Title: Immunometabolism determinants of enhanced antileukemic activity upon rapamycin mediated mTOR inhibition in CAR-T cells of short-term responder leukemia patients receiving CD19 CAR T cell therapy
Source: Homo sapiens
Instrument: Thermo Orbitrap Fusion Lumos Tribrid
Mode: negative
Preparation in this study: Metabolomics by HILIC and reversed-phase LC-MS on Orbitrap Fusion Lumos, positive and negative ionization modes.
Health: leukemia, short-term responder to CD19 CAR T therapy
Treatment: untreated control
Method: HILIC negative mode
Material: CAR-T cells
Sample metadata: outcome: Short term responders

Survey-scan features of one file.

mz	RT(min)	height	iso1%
180.9568	0.97	1.6e5	-
221.8005	0.97	5.3e4	-
296.1138	0.97	4.6e4	-
77.2573	0.98	5.0e5	-
150.0092	0.98	1.3e5	-
703.5517	0.98	1.1e5	-
183.0045	0.98	7.8e4	-
669.2968	0.98	7.7e4	-
299.1865	0.98	4.6e4	-
425.2581	0.99	4.9e5	22
167.0201	0.99	1.6e5	-
76.9700	0.99	1.3e5	-
92.0217	0.99	9.8e4	-
92.9650	0.99	7.8e4	-
91.9572	0.99	6.7e4	-
92.0255	0.99	5.5e4	-
162.9824	0.99	4.9e4	-
97.0408	0.99	4.8e4	-
137.0275	0.99	4.3e4	-
209.0852	1.00	5.0e5	-
74.9908	1.00	4.3e5	-
75.9622	1.00	1.9e5	-
681.2970	1.00	1.7e5	45
225.0620	1.00	1.3e5	-
239.0235	1.00	8.4e4	-
173.8278	1.00	6.3e4	-
185.9624	1.00	5.6e4	-
144.0666	1.00	5.3e4	-
173.8323	1.00	4.5e4	-
77.2589	1.01	4.1e5	-
77.3690	1.01	3.1e5	-
301.0233	1.01	7.1e4	-
459.3272	1.01	6.7e4	-
282.9952	1.01	6.0e4	-
222.0771	1.01	6.0e4	-
180.0416	1.01	5.8e4	-
462.1354	1.01	5.4e4	-
246.9841	1.01	5.1e4	-
250.1449	1.02	5.6e5	13
465.2888	1.02	1.3e5	-
271.9630	1.02	1.2e5	-
432.9538	1.02	9.9e4	-
206.1550	1.02	9.1e4	-
407.1692	1.02	5.6e4	-
225.0077	1.03	3.8e5	-
290.9687	1.03	3.8e5	-
287.9794	1.03	3.4e5	-
447.0642	1.03	3.2e5	41
341.9660	1.03	2.9e5	-
235.1214	1.03	2.5e5	-
469.2840	1.03	2.0e5	-
270.0256	1.03	1.3e5	-
203.9731	1.03	1.1e5	-
290.9971	1.03	1.1e5	-
259.1186	1.03	6.2e4	-
305.9868	1.03	5.3e4	-
202.9576	1.03	5.2e4	-
637.1741	1.04	2.8e5	-
353.2158	1.04	2.0e5	-
194.9059	1.04	1.9e5	-
311.9749	1.04	1.3e5	-
753.2262	1.04	9.8e4	-
291.1602	1.04	9.7e4	-
215.0147	1.04	9.3e4	-
279.1269	1.04	6.8e4	-
309.1014	1.04	5.3e4	-
183.0120	1.05	5.7e5	-
93.0014	1.05	5.4e5	-
417.2109	1.05	5.3e5	30
655.4221	1.05	5.3e5	38
671.4173	1.05	3.5e5	45
447.1344	1.05	2.8e5	-
513.3102	1.05	2.6e5	-
711.3074	1.05	2.6e5	28
687.4114	1.05	2.3e5	45
196.9944	1.05	2.2e5	-
447.3846	1.05	2.1e5	-
407.1878	1.05	1.9e5	-
651.2859	1.05	1.7e5	-
467.3046	1.05	1.6e5	-
228.9808	1.05	1.5e5	-
706.6358	1.05	1.4e5	-
282.0982	1.05	1.4e5	-
102.0197	1.05	1.3e5	-
129.0306	1.05	1.2e5	-
724.3387	1.05	1.1e5	-
113.0608	1.05	1.0e5	-
727.3015	1.05	9.9e4	-
357.0137	1.05	9.6e4	-
114.9899	1.05	8.9e4	-
295.0854	1.05	6.7e4	-
267.0545	1.05	6.5e4	-
317.1606	1.05	5.7e4	-
361.1575	1.06	5.1e5	23
369.0509	1.06	3.9e5	-
653.1697	1.06	3.0e5	-
393.1719	1.06	2.0e5	-
416.0223	1.06	1.7e5	-
290.1761	1.06	1.3e5	-
557.3365	1.06	1.2e5	-
403.1955	1.06	1.2e5	-
173.9575	1.06	1.1e5	-
379.2161	1.06	1.0e5	-
264.1603	1.06	9.2e4	-
283.1016	1.06	8.4e4	-
79.9573	1.06	8.3e4	-
77.7921	1.06	8.3e4	-
81.2960	1.06	7.4e4	-
315.0578	1.06	7.2e4	-
137.0357	1.06	5.9e4	-
501.4164	1.07	4.1e5	36
211.1339	1.07	2.8e5	-
529.3053	1.07	2.5e5	-
104.0255	1.07	2.1e5	-
487.4011	1.07	2.0e5	-
232.9791	1.07	1.8e5	-
337.1845	1.07	1.8e5	-
272.1198	1.07	1.4e5	-
361.1875	1.07	1.3e5	-
243.1795	1.07	9.3e4	-
655.3074	1.07	8.5e4	-
283.1551	1.07	6.3e4	-
596.5261	1.08	5.4e5	44
536.5049	1.08	4.1e5	34
323.1687	1.08	3.9e5	-
283.1375	1.08	3.7e5	-
301.1660	1.08	3.2e5	-
388.1557	1.08	2.9e5	42
287.1428	1.08	2.9e5	-
288.0133	1.08	2.5e5	-
421.4056	1.08	2.1e5	-
295.1551	1.08	1.7e5	-
112.0153	1.08	1.6e5	-
359.0475	1.08	1.6e5	-
381.3739	1.08	1.6e5	-
411.2396	1.08	1.5e5	-
475.3639	1.08	1.4e5	-
423.4206	1.08	1.4e5	-
116.9338	1.08	1.3e5	-
420.2963	1.08	1.2e5	-
227.9973	1.08	1.2e5	-
172.0979	1.08	9.5e4	-
594.5106	1.08	8.3e4	-
174.9543	1.08	7.6e4	-
126.9051	1.09	4.9e5	-
396.2781	1.09	4.0e5	-
543.2964	1.09	3.8e5	-
309.1531	1.09	3.6e5	-
283.1105	1.09	3.3e5	-
208.0979	1.09	3.1e5	-
353.3426	1.09	2.2e5	-
391.3587	1.09	2.1e5	-
405.2685	1.09	1.8e5	-
379.3582	1.09	1.5e5	-
389.3417	1.09	1.2e5	-
131.0350	1.09	1.2e5	-
133.0143	1.09	8.8e4	-
185.0455	1.09	8.7e4	-
285.1344	1.09	6.8e4	-
363.3270	1.10	4.1e5	-
104.3305	1.10	4.0e5	-
194.0823	1.10	3.3e5	-
104.3327	1.10	2.7e5	-
431.3378	1.10	2.5e5	-
361.3114	1.10	2.5e5	-
428.3379	1.10	2.3e5	-
236.0964	1.10	2.3e5	-
478.3022	1.10	2.2e5	-
351.3271	1.10	2.1e5	-
269.1216	1.10	2.1e5	-
477.2892	1.10	1.7e5	-
117.0557	1.10	1.3e5	-
207.1390	1.10	1.1e5	-
115.0260	1.10	1.1e5	-
173.0455	1.10	9.1e4	-
71.9985	1.10	8.9e4	-
104.5833	1.10	8.6e4	-
333.2800	1.11	5.5e5	27
297.2799	1.11	3.7e5	-
319.2304	1.11	3.2e5	-
335.2957	1.11	3.2e5	-
195.1391	1.11	2.8e5	-
323.1501	1.11	2.3e5	-
98.0248	1.11	2.2e5	-
359.2958	1.11	2.1e5	-
295.1373	1.11	1.7e5	-
415.3071	1.11	1.7e5	-
97.0659	1.11	1.2e5	-
104.5813	1.11	1.2e5	-
112.9993	1.11	1.1e5	-
355.1771	1.11	8.7e4	-
88.0151	1.11	8.4e4	-
295.2642	1.12	5.5e5	-
138.0322	1.12	2.9e5	-
227.1289	1.12	2.9e5	-
70.8160	1.12	2.7e5	-
70.8172	1.12	1.9e5	-
242.9946	1.12	1.5e5	-
171.0663	1.12	1.4e5	-
280.1351	1.12	1.1e5	-
325.1481	1.12	1.1e5	-
187.0612	1.12	9.1e4	-
112.0041	1.12	8.1e4	-
305.2156	1.13	5.2e5	19
697.4691	1.13	5.0e5	42
267.2330	1.13	4.5e5	-
271.1187	1.13	4.1e5	-
498.2291	1.13	3.1e5	37
165.0193	1.13	2.4e5	-
289.1654	1.13	2.0e5	-
363.2526	1.13	1.8e5	-
275.1500	1.13	1.7e5	-
126.0197	1.13	1.6e5	-
310.2025	1.13	1.6e5	-
561.4870	1.13	1.6e5	-
459.3326	1.13	1.4e5	-
375.2750	1.13	1.3e5	-
116.9319	1.13	1.3e5	-
397.3321	1.13	1.3e5	-
173.0820	1.13	1.2e5	-
383.3166	1.13	1.1e5	-
131.0714	1.13	8.2e4	-
100.0041	1.13	8.2e4	-
88.9881	1.13	8.1e4	-
201.0769	1.13	8.0e4	-
147.9466	1.13	8.0e4	-
96.0091	1.13	7.6e4	-
241.2174	1.13	5.7e5	-
187.0976	1.13	5.7e5	-
585.5104	1.13	4.9e5	37
157.1235	1.13	4.7e5	-
385.0460	1.13	4.5e5	-
103.0037	1.13	4.2e5	-
414.2864	1.13	3.6e5	-
341.2698	1.13	3.3e5	-
277.2173	1.13	2.4e5	-
321.1740	1.13	2.1e5	-
152.0353	1.13	1.8e5	-
213.1859	1.13	1.8e5	-
655.5523	1.13	1.5e5	-
167.1078	1.13	1.4e5	-
215.1288	1.13	1.3e5	-
245.1031	1.13	9.6e4	-
71.9998	1.13	7.9e4	-
231.1755	1.13	7.0e4	-
669.4375	1.14	5.0e5	44
241.9963	1.14	3.8e5	-
361.2597	1.14	3.4e5	-
527.3956	1.14	2.8e5	-
251.2018	1.14	2.1e5	-
341.1792	1.14	1.8e5	-
223.1340	1.14	1.8e5	-
325.2749	1.14	1.6e5	-
371.2803	1.14	1.5e5	-
166.9937	1.14	1.4e5	-
157.0507	1.14	1.4e5	-
167.0714	1.14	1.3e5	-
104.0100	1.14	1.3e5	-
196.1060	1.14	1.2e5	-
311.2591	1.14	9.7e4	-
355.2855	1.14	9.3e4	-
237.0915	1.14	9.1e4	-
122.9758	1.14	9.0e4	-
474.9643	1.14	8.7e4	-
229.1081	1.14	8.3e4	-
116.0100	1.14	8.0e4	-
652.3183	1.15	5.1e5	-
166.0404	1.15	4.6e5	-
407.2571	1.15	3.8e5	-
295.2278	1.15	3.5e5	-
403.2705	1.15	3.2e5	-
235.0646	1.15	2.8e5	-
205.1597	1.15	2.8e5	-
227.9732	1.15	2.6e5	-
456.2030	1.15	2.4e5	-
154.9474	1.15	2.1e5	-
83.0139	1.15	2.1e5	-
174.9340	1.15	1.9e5	-
199.1705	1.15	1.8e5	-
499.3640	1.15	1.8e5	-
145.0507	1.15	1.7e5	-
155.0714	1.15	1.6e5	-
180.0337	1.15	1.6e5	-
171.1391	1.15	1.2e5	-
327.1637	1.15	1.2e5	-
193.0540	1.15	1.1e5	-
82.0299	1.15	1.0e5	-
321.2436	1.15	8.1e4	-
127.0150	1.15	7.7e4	-
120.0568	1.15	6.2e4	-
255.1967	1.16	2.8e5	-
457.2265	1.16	1.9e5	-
451.1697	1.16	1.7e5	-
199.0071	1.16	1.7e5	-
232.9247	1.16	1.7e5	-
449.3120	1.16	1.6e5	-
232.9791	1.16	1.6e5	-
132.9919	1.16	1.5e5	-
169.0618	1.16	1.4e5	-
197.1547	1.16	1.2e5	-
226.1449	1.16	1.0e5	-
279.1604	1.16	1.0e5	-
237.0803	1.16	9.8e4	-
487.1971	1.16	8.8e4	-
409.2729	1.17	5.5e5	-
243.0097	1.17	5.3e5	-
257.1758	1.17	3.5e5	-
114.9493	1.17	3.4e5	-
290.9686	1.17	2.9e5	-
227.1653	1.17	2.6e5	-
241.1810	1.17	2.6e5	-
249.1861	1.17	2.5e5	-
242.0130	1.17	1.7e5	-
196.9944	1.17	1.3e5	-
107.0252	1.17	1.1e5	-
296.9815	1.17	9.0e4	-
136.9913	1.17	8.4e4	-
100.9260	1.17	8.4e4	-
201.9575	1.18	4.7e5	-
213.1496	1.18	4.3e5	-
429.1914	1.18	3.6e5	21
249.1499	1.18	3.3e5	-
193.1598	1.18	2.7e5	-
311.2229	1.18	2.4e5	-
263.9497	1.18	2.3e5	-
241.1446	1.18	2.2e5	-
136.8918	1.18	2.0e5	-
247.1703	1.18	1.7e5	-
144.0455	1.18	1.5e5	-
283.1916	1.18	1.4e5	-
285.2436	1.18	1.3e5	-
197.0042	1.18	1.2e5	-
191.1078	1.18	1.1e5	-
151.0401	1.18	1.1e5	-
109.0408	1.18	1.1e5	-
251.1653	1.18	1.0e5	-
307.1555	1.18	9.4e4	-
127.0401	1.18	9.2e4	-
267.1966	1.18	7.9e4	-
135.0452	1.19	4.9e5	-
199.1340	1.19	3.0e5	-
241.0390	1.19	2.5e5	-
185.1183	1.19	2.5e5	-
313.2386	1.19	2.3e5	-
193.0870	1.19	2.1e5	-
92.0255	1.19	2.0e5	-
277.1445	1.19	1.8e5	-
185.0820	1.19	1.6e5	-
291.1601	1.19	1.5e5	-
257.2122	1.19	1.4e5	-
192.1155	1.19	1.3e5	-
199.0976	1.19	1.2e5	-
265.1809	1.19	1.2e5	-
241.1082	1.19	1.0e5	-
269.1758	1.19	9.8e4	-
311.1503	1.19	8.5e4	-
335.2229	1.19	7.9e4	-
297.1706	1.19	7.7e4	-
283.1552	1.19	7.6e4	-
267.1600	1.19	7.1e4	-
177.0921	1.19	7.1e4	-
74.9908	1.19	6.8e4	-
302.0096	1.19	5.2e4	-
225.0077	1.20	5.4e5	-
411.2390	1.20	5.3e5	22
253.1445	1.20	5.2e5	-
352.2131	1.20	5.2e5	22
489.2130	1.20	4.9e5	33
235.1214	1.20	4.3e5	-
773.5337	1.20	3.9e5	-
209.1546	1.20	3.7e5	-
285.2072	1.20	3.3e5	-
195.0448	1.20	3.2e5	-
532.4219	1.20	3.1e5	-
772.5284	1.20	3.0e5	-
291.9887	1.20	2.8e5	-
504.3907	1.20	2.5e5	-
395.2439	1.20	2.5e5	-
269.1311	1.20	2.3e5	26
463.3279	1.20	2.2e5	-
243.1602	1.20	2.1e5	-
257.1395	1.20	2.1e5	-
228.1605	1.20	1.9e5	-
229.1809	1.20	1.8e5	-
431.0515	1.20	1.8e5	-
275.1653	1.20	1.8e5	-
292.1918	1.20	1.8e5	-
229.1445	1.20	1.6e5	-
215.1652	1.20	1.5e5	-
243.1966	1.20	1.5e5	-
183.1027	1.20	1.5e5	-
315.2542	1.20	1.5e5	-
405.2858	1.20	1.5e5	-
407.1689	1.20	1.5e5	-
243.1236	1.20	1.5e5	-
281.1760	1.20	1.4e5	-
215.0924	1.20	1.4e5	-
269.1394	1.20	1.4e5	-
273.1345	1.20	1.3e5	-
112.9890	1.20	1.3e5	-
